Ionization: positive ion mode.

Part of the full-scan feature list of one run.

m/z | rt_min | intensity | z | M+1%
410.899 | 0.70 | 1.1e2 | - | -
441.854 | 0.70 | 8.2e1 | - | -
110.003 | 0.71 | 8.0e2 | - | -
223.982 | 0.71 | 5.3e2 | - | -
182.958 | 0.71 | 4.6e2 | - | -
111.013 | 0.71 | 3.6e2 | - | -
254.933 | 0.71 | 3.5e2 | - | -
112.009 | 0.71 | 3.3e2 | - | -
200.968 | 0.71 | 3.3e2 | - | -
640.833 | 0.71 | 3.3e2 | - | -
671.785 | 0.71 | 2.8e2 | - | -
638.835 | 0.71 | 2.7e2 | - | -
669.787 | 0.71 | 2.7e2 | - | -
639.836 | 0.71 | 2.7e2 | - | -
641.827 | 0.71 | 2.6e2 | - | -
413.861 | 0.71 | 2.5e2 | - | -
670.787 | 0.71 | 2.3e2 | - | -
382.907 | 0.71 | 2.2e2 | - | -
225.982 | 0.71 | 2.2e2 | - | -
224.985 | 0.71 | 2.0e2 | - | -
114.992 | 0.71 | 1.7e2 | - | -
183.962 | 0.71 | 1.6e2 | - | -
184.959 | 0.71 | 1.6e2 | 1 | 22
231.919 | 0.71 | 1.5e2 | - | -
299.891 | 0.71 | 1.5e2 | - | -
700.741 | 0.71 | 1.4e2 | 1 | 62
673.779 | 0.71 | 1.3e2 | - | -
414.863 | 0.71 | 1.3e2 | - | -
643.815 | 0.71 | 1.2e2 | - | -
201.971 | 0.71 | 1.2e2 | - | -
202.969 | 0.71 | 1.2e2 | - | -
524.871 | 0.71 | 8.6e1 | - | -
182.960 | 0.72 | 4.3e2 | - | -
213.911 | 0.72 | 3.6e2 | - | -
140.963 | 0.72 | 3.4e2 | 1 | 17
642.827 | 0.72 | 1.8e2 | - | -
268.938 | 0.72 | 1.6e2 | - | -
128.023 | 0.72 | 1.5e2 | - | -
112.973 | 0.72 | 1.4e2 | - | -
415.857 | 0.72 | 1.2e2 | - | -
255.937 | 0.72 | 1.1e2 | - | -
214.911 | 0.72 | 1.0e2 | - | -
215.910 | 0.72 | 8.3e1 | - | -
244.863 | 0.72 | 8.3e1 | - | -
112.970 | 0.73 | 1.6e2 | - | -
151.038 | 0.74 | 1.2e2 | - | -
320.850 | 0.76 | 9.4e2 | - | -
322.851 | 0.76 | 4.4e2 | - | -
510.750 | 0.77 | 9.4e1 | - | -
442.770 | 0.78 | 2.6e2 | - | -
528.723 | 0.78 | 1.7e2 | - | -
546.691 | 0.78 | 1.2e2 | - | -
190.911 | 0.78 | 1.1e2 | - | -
444.770 | 0.78 | 9.4e1 | - | -
542.693 | 0.79 | 8.1e2 | - | -
544.692 | 0.79 | 4.6e2 | - | -
716.557 | 0.79 | 3.5e2 | - | -
460.740 | 0.79 | 3.4e2 | - | -
274.865 | 0.79 | 3.1e2 | - | -
718.553 | 0.79 | 2.3e2 | - | -
616.632 | 0.79 | 2.0e2 | - | -
802.512 | 0.79 | 1.6e2 | - | -
710.599 | 0.79 | 1.4e2 | - | -
702.585 | 0.79 | 1.1e2 | - | -
878.504 | 0.79 | 1.0e2 | - | -
870.489 | 0.79 | 9.6e1 | - | -
276.864 | 0.79 | 8.5e1 | - | -
290.833 | 0.79 | 3.0e3 | - | -
206.876 | 0.79 | 1.7e3 | - | -
122.925 | 0.79 | 1.1e3 | - | -
292.836 | 0.79 | 9.9e2 | - | -
458.742 | 0.79 | 7.1e2 | - | -
208.881 | 0.79 | 5.8e2 | - | -
632.608 | 0.79 | 3.3e2 | - | -
548.659 | 0.79 | 2.1e2 | - | -
124.926 | 0.79 | 2.0e2 | - | -
618.628 | 0.79 | 1.1e2 | - | -
462.738 | 0.79 | 8.2e1 | - | -
708.545 | 0.80 | 9.6e1 | - | -
112.900 | 0.81 | 5.7e2 | - | -
208.969 | 0.81 | 4.4e2 | - | -
204.866 | 0.82 | 2.8e2 | - | -
222.985 | 0.82 | 2.5e2 | - | -
185.031 | 0.83 | 3.9e2 | - | -
222.025 | 0.83 | 2.5e2 | - | -
171.016 | 0.83 | 1.6e2 | - | -
166.914 | 0.83 | 1.2e2 | - | -
105.116 | 0.83 | 9.9e1 | - | -
310.813 | 0.84 | 8.4e1 | - | -
258.103 | 0.85 | 2.5e2 | - | -
174.895 | 0.85 | 1.6e2 | - | -
186.016 | 0.85 | 1.6e2 | - | -
305.125 | 0.85 | 1.0e2 | - | -
148.058 | 0.85 | 5.7e2 | - | -
130.050 | 0.85 | 4.9e2 | - | -
102.059 | 0.85 | 1.6e2 | - | -
215.014 | 0.86 | 2.3e2 | - | -
104.075 | 0.86 | 1.5e2 | - | -
252.966 | 0.86 | 9.9e1 | - | -
147.076 | 0.87 | 3.2e2 | - | -
